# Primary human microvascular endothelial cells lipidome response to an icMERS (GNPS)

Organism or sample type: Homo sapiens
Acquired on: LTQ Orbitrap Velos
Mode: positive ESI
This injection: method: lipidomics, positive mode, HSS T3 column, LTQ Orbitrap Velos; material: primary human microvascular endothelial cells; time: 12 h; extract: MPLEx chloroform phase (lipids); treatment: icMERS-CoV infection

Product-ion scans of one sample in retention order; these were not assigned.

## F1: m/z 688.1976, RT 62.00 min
343.014:100 357.066:75 361.025:71 344.015:46 345.013:45 149.044:45 223.080:43 221.084:42 431.086:42 283.262:40 255.231:35 342.016:35 341.018:34 358.067:34 311.294:33 363.023:30 362.025:30 359.059:28 433.084:28 360.028:26 356.069:24 222.083:23 227.039:22 355.070:22 225.043:21 283.048:21 151.041:17 432.085:17

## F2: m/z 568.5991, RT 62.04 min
300.361:100 267.319:15 268.309:15 550.674:13 549.657:8 301.360:8

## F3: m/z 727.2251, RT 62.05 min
709.715:100 475.260:77 419.233:42 388.363:39 708.775:28 670.758:28 669.828:23 683.547:21 586.661:20 671.627:20 453.454:19 416.307:19 625.734:18 364.369:17 614.592:16 363.409:16 365.341:16 629.700:15 454.439:14 415.250:13 710.520:13 310.376:12 684.581:12 596.757:11 387.467:10 482.357:10 481.461:10 615.577:10

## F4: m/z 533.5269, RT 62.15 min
109.101:100 123.116:96 113.059:96 137.132:78 151.148:76 95.085:63 533.523:56 155.106:48 111.116:39 137.096:36 97.101:33 179.143:32 151.111:32 127.075:32 165.163:31 123.080:30 141.091:30 515.518:28 169.122:26 183.138:25 179.179:25 197.153:24 165.127:22 193.158:21 193.195:21 121.100:20 111.080:18 221.190:18

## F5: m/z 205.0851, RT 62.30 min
205.086:100 135.116:82 149.132:76 177.128:67 120.015:63 178.956:60 195.951:59 199.886:58 182.940:55

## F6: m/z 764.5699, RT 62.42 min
491.412:100 467.404:55 575.543:41 184.060:31 579.605:29 747.727:18 729.656:12 185.060:7 255.245:7 746.839:6 465.456:6 493.398:5 256.248:5

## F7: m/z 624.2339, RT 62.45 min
221.084:100 225.042:52 295.102:37 149.044:34 281.050:30 239.094:28 207.032:21 299.061:19 147.065:13 369.121:11 355.069:8

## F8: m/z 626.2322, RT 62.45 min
221.084:100 225.042:55 223.080:46 149.044:43 239.094:31 222.084:28 295.102:28 281.050:27 207.032:25 297.100:21 227.039:20 283.047:20 147.065:18 226.043:17 299.061:14 241.091:12 282.051:11 296.103:11 301.058:11 240.095:9 371.118:9 209.028:9 151.041:9 369.121:8 357.068:7 300.062:7 208.032:6 167.055:5

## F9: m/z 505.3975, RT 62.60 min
487.562:100 193.175:10 447.678:7 137.170:7 165.196:7 488.540:6 253.088:6 446.820:5 109.120:5 235.265:5

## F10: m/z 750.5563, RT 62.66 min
184.052:100 390.271:46 364.285:37 732.720:26 185.056:25 387.273:18 603.660:16 451.302:16 609.567:12 565.576:11 361.238:11 733.745:10 694.654:10 715.661:7 626.622:7 186.149:6 732.098:6 479.361:6 663.542:6

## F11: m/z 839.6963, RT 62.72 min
184.093:100 654.631:43 821.758:29 780.771:21 469.543:16 468.544:9 698.622:8 779.821:5 653.767:5

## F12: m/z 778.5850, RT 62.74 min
392.308:100 743.717:40 760.739:36 654.811:35 390.336:33 637.641:28 387.322:26 735.642:25 761.752:24 593.689:19 653.747:14 418.420:12 389.361:11 760.053:11 365.449:7 718.769:7 184.035:6 717.739:6 549.549:5 391.448:5 361.356:4 507.524:4

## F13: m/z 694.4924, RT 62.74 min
356.388:100 184.073:75 323.331:74 309.278:42 620.667:27 634.684:24 676.693:24 123.116:23 256.158:22 185.076:21 229.128:20 238.251:19 100.052:18 324.342:17 258.797:17 239.889:17 132.898:16 171.027:16 186.033:16 410.337:16 357.978:16 98.017:16 410.371:16 188.098:15 266.055:15 282.172:14

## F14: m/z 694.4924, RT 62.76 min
676.752:100 677.723:60 659.685:33 638.521:21 675.669:17 636.735:16 323.353:15 634.777:13 309.259:13 620.675:12 658.686:10 631.836:10 409.310:9 568.661:7 635.953:6 607.633:6 410.282:6 648.524:6 617.732:6 354.369:5 649.628:5 641.741:4 506.550:4 255.196:4

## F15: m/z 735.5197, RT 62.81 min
184.073:100 185.076:13 322.013:4

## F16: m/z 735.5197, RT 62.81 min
184.027:100 718.303:87 322.050:72 361.362:33 185.113:12 717.103:12 378.876:4

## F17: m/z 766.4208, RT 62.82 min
294.314:100 184.073:94 295.318:92 264.267:15 340.320:12 296.320:9 236.237:9 95.085:7 120.965:6 289.939:5 231.210:4 116.105:4 686.956:4

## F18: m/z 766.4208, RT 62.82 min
625.619:100 748.732:53 295.295:47 723.641:47 294.218:41 184.069:33 749.669:27 586.643:23 579.608:20 581.650:19 641.533:18 340.407:17 642.688:16 668.493:16 378.347:15 406.334:14 604.450:13 493.365:11 296.281:10 710.648:10 722.604:9 692.661:8 482.550:8 264.332:8 521.501:7 731.706:7 709.661:7 469.390:6

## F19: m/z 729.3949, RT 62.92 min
712.084:100 353.317:50 341.952:16 334.196:15 335.397:11 354.394:10 343.059:7 309.266:5 365.362:5 344.094:5 341.159:4

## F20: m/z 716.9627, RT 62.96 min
698.733:100 699.731:99 661.611:49 575.636:20 657.766:19 184.065:19 340.403:15 660.647:12 656.962:12 681.811:12 658.651:11 659.710:11 680.778:11 576.643:11 640.564:11 671.694:9 604.658:8 605.552:8 609.382:7 700.584:6 628.647:6 590.394:6 627.656:6 610.350:5 587.690:5 670.536:5 618.948:5 591.641:5

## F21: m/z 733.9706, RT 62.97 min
184.073:100 185.076:14

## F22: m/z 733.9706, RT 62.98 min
184.072:100 715.745:16 592.766:10 185.148:6 675.658:5 716.788:4

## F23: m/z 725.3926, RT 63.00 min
351.378:100 708.444:53 340.092:20 707.291:8

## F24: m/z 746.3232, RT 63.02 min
605.646:100 184.064:58 727.757:10 728.788:6

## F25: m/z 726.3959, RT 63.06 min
710.279:100 351.433:87 353.339:44 352.368:38 333.389:23 342.032:20 340.013:16 341.006:10 708.892:6

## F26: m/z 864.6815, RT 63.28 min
184.062:100 805.639:19 679.613:14 723.700:9 681.671:5

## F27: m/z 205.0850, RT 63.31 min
205.087:100 200.906:77

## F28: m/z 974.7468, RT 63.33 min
956.832:100 632.759:64 309.355:10 914.843:6 614.645:6 650.724:5 603.594:4

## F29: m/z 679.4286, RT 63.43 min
511.240:100 184.073:58 567.352:44 623.402:38 566.337:37 619.645:35 455.177:29 281.269:27 280.262:26 217.120:24 605.370:24 302.022:19 264.241:18 218.209:18 387.047:18 633.285:18 266.748:18 279.852:17 652.571:17 652.466:16

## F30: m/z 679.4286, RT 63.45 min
623.338:100 567.348:24 661.659:9

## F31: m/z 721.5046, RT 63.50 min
184.057:100 703.775:42 704.698:29 702.997:29 686.730:26 665.734:17 663.799:14 185.059:12 661.661:10 660.751:9 255.287:9 580.614:9 675.811:9 665.047:7 257.253:7 644.610:6 685.810:6 645.651:5 662.705:5 676.673:4

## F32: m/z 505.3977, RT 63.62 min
487.567:100 488.510:39 486.728:11 193.247:9 137.143:9 379.426:7 407.312:6 337.405:6 469.511:6 435.689:6 179.202:5 449.501:5 139.185:5 111.071:5 267.276:4 459.550:4 191.193:4

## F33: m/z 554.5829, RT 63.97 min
201.140:100 537.597:69 173.097:27 519.635:24 536.726:20 479.585:9 255.228:7 219.166:7 145.113:6 535.799:5

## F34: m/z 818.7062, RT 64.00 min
184.073:100 185.076:31 186.077:22 124.999:5

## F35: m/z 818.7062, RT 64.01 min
184.037:100 800.710:38 185.028:37 186.010:25 633.571:6

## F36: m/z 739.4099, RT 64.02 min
365.357:100 722.206:58 347.338:31 339.976:25 370.340:11 615.627:10 614.626:9 593.608:5 720.846:5

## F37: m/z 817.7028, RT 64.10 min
184.080:100 799.732:28 185.049:27 186.022:8

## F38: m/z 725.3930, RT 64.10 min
351.351:100 708.448:59 707.760:45 333.363:27 706.787:27 340.090:23 669.555:19 364.270:8 538.681:4

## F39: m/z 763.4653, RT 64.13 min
407.423:100 389.369:43 184.068:34 746.502:27 321.962:22 745.846:15 622.647:15 621.649:12 578.533:7 185.036:4 620.632:4

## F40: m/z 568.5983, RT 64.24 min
568.601:100 268.271:12 267.268:10 296.330:8 269.274:3 312.325:3 300.325:2 550.593:2 300.289:2 522.559:2 282.278:1 254.284:1 282.315:1 549.577:1 301.328:1 298.309:1

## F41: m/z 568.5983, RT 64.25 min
268.282:100 267.296:90 312.330:54 550.634:37 300.342:30 296.331:29 301.348:17 269.268:15 551.641:14 522.626:12 549.628:8 282.319:7

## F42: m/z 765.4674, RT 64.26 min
407.447:100 748.622:82 409.480:82 747.887:39 580.614:33 709.690:28 323.987:20 619.736:17 322.038:16 641.823:15 746.977:14 667.677:14 323.169:10 730.742:8 492.504:6 632.767:5 579.931:4

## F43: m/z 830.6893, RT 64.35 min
184.069:100 689.712:30 185.055:21 787.667:15 186.073:7 812.926:6

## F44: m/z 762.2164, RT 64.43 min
184.067:100 620.706:86 505.156:72 507.156:69 283.061:66 506.191:50 281.047:50 431.121:48 621.693:46 282.074:35 433.157:26 577.658:24 432.115:22 284.096:21 504.148:21 745.019:19 430.108:16 285.112:14 185.058:14 343.013:13 743.888:12 299.118:12 357.161:11 429.139:10 619.658:10 503.088:10 301.076:10 417.065:7

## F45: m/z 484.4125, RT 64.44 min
356.404:100 232.176:45 467.403:18 466.493:13 233.226:10

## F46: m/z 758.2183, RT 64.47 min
281.050:100 341.017:68 299.061:62 149.044:54 415.035:54 221.084:48 359.027:45 355.069:43 225.042:25 147.065:19 429.087:16 184.073:15 344.976:13 239.094:13 326.965:11 285.009:11 207.032:10 266.998:7 475.003:6 167.055:6 400.985:5

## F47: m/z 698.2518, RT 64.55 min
221.084:100 225.042:54 149.044:42 281.050:40 295.102:34 239.094:29 299.061:25 207.032:22 147.065:16 369.121:14 355.069:8 167.055:4

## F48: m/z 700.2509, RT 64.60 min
221.084:100 225.042:71 149.044:66 281.050:38 223.080:31 207.032:27 239.094:27 222.084:25 227.039:23 147.065:23 299.061:22 283.048:21 226.043:19 282.051:14 301.058:14 151.041:11 209.027:11 241.091:10 300.060:9 240.095:9 208.032:8 167.055:8 150.044:7 309.278:6 295.102:6 297.100:4

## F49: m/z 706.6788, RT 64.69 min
184.015:100 688.649:97 648.627:94 689.661:71 580.389:47 630.688:46 579.370:27 671.742:24 565.501:19 601.589:14 407.420:13 643.729:12 670.783:10 409.219:8 650.625:7 646.727:6 661.773:6 619.771:6 517.487:5 618.703:5 660.764:4 461.391:4

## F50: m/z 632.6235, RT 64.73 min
265.271:100 264.268:93 282.279:24 283.282:24 266.274:24 253.272:12 252.268:12 613.609:8 632.627:7 614.614:6 284.285:6

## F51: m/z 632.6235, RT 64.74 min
613.672:100 614.589:55 265.290:40 601.611:14 266.291:7 602.667:7 282.319:6 283.298:5
